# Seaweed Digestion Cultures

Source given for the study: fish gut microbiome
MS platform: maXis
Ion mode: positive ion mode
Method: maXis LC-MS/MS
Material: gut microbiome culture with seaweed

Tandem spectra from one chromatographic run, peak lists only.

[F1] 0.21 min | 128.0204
      m/z intensité
-------------------
  82.0152         4
  84.9609       100
  86.9941        33
  87.9951         9
  88.9531         5
  96.9890        12
 100.9765         4
 105.0048         5
 110.0097         5

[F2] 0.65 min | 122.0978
      m/z intensité
-------------------
  77.0403        53
  78.0445         5
  79.0560        40
  80.0588         4
  95.0506        16
 103.0552        62
 104.0581         4
 105.0463        36
 105.0713       100
 106.0752         8

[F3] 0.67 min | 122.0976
      m/z intensité
-------------------
  77.0405        46
  78.0430        10
  79.0559        39
  95.0501        11
 103.0555        72
 104.0601        10
 105.0461        29
 105.0712       100
 106.0744        15

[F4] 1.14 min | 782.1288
      m/z intensité
-------------------
 144.0816       100
 145.0840         7
 161.1083        18
 162.1120         5
 622.0286        17

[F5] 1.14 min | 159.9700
      m/z intensité
-------------------
 115.0554        19
 116.0608         5
 117.0705        25
 132.0795         4
 142.0676         6
 143.0743        39
 144.0816       100
 145.0839         5
 155.0634         7

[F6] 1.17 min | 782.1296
      m/z intensité
-------------------
 144.0823       100
 145.0856        13
 161.1080        16
 622.0305        19
 623.0342         5

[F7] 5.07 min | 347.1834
      m/z intensité
-------------------
 223.1006         4
 226.2152         5
 347.1841       100

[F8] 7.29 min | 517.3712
      m/z intensité
-------------------
 125.0971         1
 164.9237         1
 207.0977         2
 517.3716       100

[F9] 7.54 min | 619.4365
      m/z intensité
-------------------
 125.9922         4
 287.9499         7
 289.9424         5
 290.9294         5
 329.9613         8
 331.9536        15
 333.9533         7
 351.9598         7
 393.9703        21
 413.9771        15
 415.9726         9
 455.9911        16
 457.0017         4
 457.9807         4
 475.9937        24
 477.9914        32
 494.0085         5
 540.0078       100
 541.0137        11
 558.0162        43
 559.0184         5
 619.4359        47

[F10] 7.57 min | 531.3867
      m/z intensité
-------------------
 137.0585         1
 191.0697         1
 211.1017         2
 251.0923         1
 319.1179         1
 531.3869       100

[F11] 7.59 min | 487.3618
      m/z intensité
-------------------
  80.9499         2
 196.8665         2
 237.1149         1
 256.8210         1
 263.0471         7
 296.1560         1
 319.1101        10
 320.1130         1
 375.1738        16
 376.1789         3
 431.2426         1
 432.2403         1
 487.3623       100

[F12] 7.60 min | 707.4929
      m/z intensité
-------------------
 177.0949         5
 197.0795         4
 209.0789         5
 221.1199         5
 237.1114         6
 531.2570        12
 532.2555         4
 707.4907       100

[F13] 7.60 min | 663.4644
      m/z intensité
-------------------
 123.0431         2
 147.0060         2
 198.8613         2
 258.8245         2
 311.1484         2
 663.4657       100

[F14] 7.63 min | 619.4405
      m/z intensité
-------------------
 269.9353         5
 289.9459         4
 329.9595         4
 331.9570         7
 333.9490         4
 351.9604         4
 354.9400         3
 393.9701        18
 413.9774        13
 414.9603         3
 415.9731        11
 455.9886        16
 457.9901         3
 475.9979        18
 477.9910        31
 540.0053        81
 541.0068         8
 558.0186        27
 619.4390       100

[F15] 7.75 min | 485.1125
      m/z intensité
-------------------
  82.9461         4
 121.0643         5
 135.0780         4
 137.0588         4
 151.1123         4
 193.0856         5
 197.0810         4
 251.0912         4
 281.1019         4
 295.1521         5
 485.1114       100

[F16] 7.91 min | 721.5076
      m/z intensité
-------------------
 102.0804         1
 123.0423         3
 124.0453         3
 128.9575         2
 137.0559         2
 140.0700         2
 195.1015         2
 211.1001         3
 237.1136         2
 254.8266         1
 323.1460         2
 345.1555         2
 439.2438         1
 721.5066       100

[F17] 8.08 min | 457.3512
      m/z intensité
-------------------
  80.9493         2
  99.0460         2
 107.9670         2
 123.0428         4
 137.0590         2
 197.0801         3
 209.0782         3
 271.1226         2
 457.3512       100

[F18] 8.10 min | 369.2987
      m/z intensité
-------------------
  80.9492         4
 123.0811         8
 137.0924         5
 179.0712         6
 237.1081        12
 295.1531         5
 369.2990       100

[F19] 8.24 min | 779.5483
      m/z intensité
-------------------
  80.9498         4
 123.0440         6
 135.0008         3
 209.0830         3
 216.9268         4
 256.8238         8
 258.8206         7
 372.7394         4
 374.7340         4
 430.6956         5
 488.6558         3
 594.5132         3
 779.5478       100

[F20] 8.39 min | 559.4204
      m/z intensité
-------------------
  81.0753         3
 123.0415         4
 137.0624         4
 153.0525         3
 197.0793         5
 209.0768         3
 211.0969         2
 237.1123         3
 251.0910         2
 309.1338         2
 325.1600         3
 357.1531         2
 557.4099         3
 559.4178       100

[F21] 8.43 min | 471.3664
      m/z intensité
-------------------
 123.0442         1
 137.0601         1
 163.0762         1
 180.9014         1
 181.0849         1
 193.0826         1
 197.0773         1
 209.0793         4
 237.1122         1
 249.1111         1
 281.1354         1
 283.1135         1
 291.1584         1
 471.3665       100

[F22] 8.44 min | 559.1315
      m/z intensité
-------------------
 123.0437         3
 141.0513         1
 147.1207         1
 181.0856         1
 195.1027         1
 197.0825         2
 223.0681         2
 224.0665         1
 226.0469         1
 238.1123         1
 253.1028         1
 279.1657         1
 301.0580         2
 355.0747         1
 357.0668         2
 381.1770         1
 501.3835         1
 557.4133         1
 559.1316       100

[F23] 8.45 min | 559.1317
      m/z intensité
-------------------
 123.0424         3
 135.0044         2
 137.0612         2
 169.0842         2
 181.0828         3
 195.1018         2
 197.0794         5
 198.8658         2
 209.0790         4
 237.1094         3
 254.8232         2
 255.1216         2
 267.1221         2
 357.0667         2
 557.3881         2
 557.4320         3
 559.1297       100

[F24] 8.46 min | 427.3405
      m/z intensité
-------------------
  80.9476         6
 123.0417        13
 135.0044         4
 158.9648         4
 163.0746         5
 177.0883         5
 181.0866         6
 193.0841         5
 197.0786         6
 267.1254         5
 427.3401       100

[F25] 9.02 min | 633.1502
      m/z intensité
-------------------
  80.9505         1
 123.0425         2
 179.0704         1
 195.0990         1
 197.0790         1
 209.0799         1
 249.1099         1
 253.1070         1
 267.1191         1
 283.0480         1
 299.0610         1
 307.1515         1
 325.1628         1
 355.0730         1
 356.0650         1
 357.0696         3
 358.0675         1
 371.1022         1
 372.1046         1
 459.2084         1
 631.4678         1
 633.1501       100

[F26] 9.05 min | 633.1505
      m/z intensité
-------------------
 123.0425        18
 153.0520         4
 179.0713         7
 184.8894         7
 191.1073         5
 193.0843         9
 197.0786         6
 209.0791         5
 211.0940        10
 225.0441         6
 237.1109         7
 277.1465         4
 323.1411         4
 327.1415         4
 357.1527         5
 379.1775         4
 573.4121         4
 630.5217         4
 631.3217         7
 631.4108         5
 631.4827         6
 633.1519       100

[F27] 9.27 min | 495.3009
      m/z intensité
-------------------
 123.0406        14
 137.0589         5
 179.0680         9
 181.0884         8
 184.8902         8
 185.8863         4
 191.0700         5
 193.0853         6
 205.0874         7
 209.0755         5
 221.0772        11
 235.0932         4
 235.1339         5
 237.1138         5
 251.1290         6
 267.1207         6
 293.1377         5
 309.1336         8
 311.1482         5
 437.1967         7
 493.2343        11
 495.2988       100

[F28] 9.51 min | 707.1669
      m/z intensité
-------------------
 123.0415         3
 137.0597         1
 193.0853         2
 197.0799         1
 216.9239         2
 223.0616         1
 237.1115         2
 251.1255         1
 253.1026         1
 255.1229         1
 293.1394         1
 295.1506         1
 311.1447         1
 327.1412         1
 351.1807         1
 356.0761         2
 357.0665         1
 358.0759         1
 367.1805         1
 705.3577         1
 705.4720         1
 707.1681       100

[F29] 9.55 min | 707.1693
      m/z intensité
-------------------
 121.0664         4
 123.0419         6
 137.0571         6
 164.0845         4
 179.0693         5
 181.0842         6
 196.8653         5
 209.0792         5
 216.9231         6
 221.0805         4
 221.1156         5
 237.1081         6
 258.8209         4
 271.1147         5
 285.1373         4
 309.1601         3
 325.1650         4
 349.1583         4
 351.1722         4
 393.1859         4
 704.4147         4
 707.1676       100

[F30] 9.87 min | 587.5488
      m/z intensité
-------------------
 123.0425         2
 137.0592         4
 179.0687         2
 181.0836         3
 193.0856         3
 195.0991         2
 197.0804         5
 200.9557         2
 209.0818         3
 221.1158         2
 223.0925         2
 239.0898         2
 251.1287         3
 254.8268         2
 271.1193         2
 277.1417         2
 283.1175         2
 325.1678         2
 529.4603         2
 585.3675         2
 585.4853        11
 587.5488       100

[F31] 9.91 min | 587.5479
      m/z intensité
-------------------
  80.9505         2
  90.9763         2
 121.0624         3
 123.0428         9
 181.0857         2
 184.8896         3
 193.0864         4
 197.0787         4
 209.0786         6
 211.0940         2
 221.1179         2
 237.1086         6
 249.1113         2
 251.0895         2
 251.1233         2
 255.1215         3
 267.1240         4
 323.1497         3
 341.1567         2
 529.4597         8
 585.4879        13
 587.5471       100

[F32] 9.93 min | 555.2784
      m/z intensité
-------------------
 121.0633        39
 123.0416        90
 137.0585        56
 165.0542        36
 179.0682        48
 181.0841        93
 193.0846        49
 195.1019        53
 209.0817        51
 221.1127        60
 223.0930        40
 237.1096       100
 238.1145        40
 249.1127        36
 251.1285        67
 253.1051        46
 293.1325        57
 295.1565        55
 307.1556        38
 311.1463        34
 553.2815        84
 555.2799        37

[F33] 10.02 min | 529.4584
      m/z intensité
-------------------
  80.9484         6
 123.0435        25
 137.0585         9
 165.0536         8
 177.0883         7
 179.0723         6
 181.0854         6
 193.0830         5
 195.1029        10
 197.0822        18
 209.0824        12
 211.0924         5
 226.9530         5
 237.1097         9
 239.0903         5
 251.1264         8
 267.1223        11
 271.1125         8
 309.1665         5
 527.2824         7
 527.4520        17
 529.4604       100

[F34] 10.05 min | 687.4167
      m/z intensité
-------------------
 123.0413        21
 137.0581        16
 179.0701        12
 181.0831        15
 191.0680         8
 193.0854        14
 195.1005        20
 209.0780        13
 211.0948        10
 235.1308         9
 237.1092        19
 253.1077         8
 267.1213        11
 309.1671         9
 323.1480        13
 337.1619         8
 627.5325        10
 629.5438        11
 685.3615        14
 685.4346        74
 685.5710        20
 687.4148       100

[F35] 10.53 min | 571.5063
      m/z intensité
-------------------
 123.0421         8
 137.0571         5
 163.0717         2
 177.0876         3
 181.0855         5
 193.0825         2
 195.0996         2
 197.0806         5
 209.0794         6
 211.0941         3
 221.1123         2
 235.1276         2
 237.1096         4
 251.1271         3
 253.1026         3
 295.1516         2
 311.1459         4
 341.1588         3
 351.1777         2
 569.3177         4
 569.4796         4
 571.5067       100

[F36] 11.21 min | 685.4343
      m/z intensité
-------------------
 123.0418         2
 163.0742         1
 179.0702         1
 181.0823         1
 193.0824         1
 195.0974         1
 197.0807         1
 209.0778         1
 216.9234         2
 218.9203         1
 221.1142         1
 226.9527         1
 235.1297         1
 237.1115         1
 251.1268         1
 683.5993         2
 685.4344       100

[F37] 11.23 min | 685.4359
      m/z intensité
-------------------
 685.4356       100

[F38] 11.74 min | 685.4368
      m/z intensité
-------------------
 123.0436         6
 137.0587         4
 179.0688         5
 181.0869         5
 193.0845         4
 197.0782         3
 209.0782         5
 216.9247         7
 226.9527        11
 237.1125         6
 251.1260         3
 253.1046         4
 295.1568         3
 311.1467         3
 325.1626         3
 327.1457         3
 351.1805         3
 381.1870         3
 683.3285         3
 683.3658         3
 683.6278         8
 685.4362       100

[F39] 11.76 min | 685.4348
      m/z intensité
-------------------
 123.0434        12
 137.0587         5
 163.0755         3
 181.0850         4
 193.0829         4
 195.1003         3
 197.0801         5
 216.9239         7
 218.9207         4
 223.0949         6
 226.9530         6
 235.1290         3
 237.1117         8
 251.1270         3
 253.1019         4
 267.1207         4
 281.1324         3
 283.1175         3
 295.1516         4
 311.1454         3
 683.6275         9
 685.4344       100

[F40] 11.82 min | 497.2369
      m/z intensité
-------------------
  90.9777        54
 123.0426        81
 124.0472        18
 137.0577        30
 158.9648       100
 163.0748        32
 179.0680        35
 181.0845        42
 195.0997        31
 197.0794        27
 209.0779        29
 223.0942        37
 226.9525        71
 235.1320        20
 237.1098        59
 251.1282        21
 253.1044        19
 265.1032        20
 293.1753        21
 295.1509        34
 367.1698        26
 495.2579        38

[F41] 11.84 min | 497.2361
      m/z intensité
-------------------
  90.9779        81
 123.0419        68
 137.0575        32
 158.9658       100
 179.0723        17
 181.0852        35
 193.0831        22
 195.1010        30
 197.0790        28
 209.0804        24
 223.0968        21
 226.9504        77
 235.1285        21
 237.1108        48
 251.1248        21
 253.1048        21
 293.1383        20
 295.1537        27
 309.1707        21
 311.1445        23
 369.1902        16
 495.2565        29

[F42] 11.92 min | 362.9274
      m/z intensité
-------------------
  90.9782       100
 123.0423        19
 158.9659        75
 162.9976         7
 179.1069         6
 193.0843         9
 195.1011         6
 223.0941        11
 226.9522        17
 237.1121         7
 275.1657         6
 277.1399         7
 295.1170        16
 305.1380         9
 305.1802         8
 305.2057        11
 307.1130         9
 307.1522        16
 361.1447        17
 361.1986        13
 361.2349         9
 361.2746        19
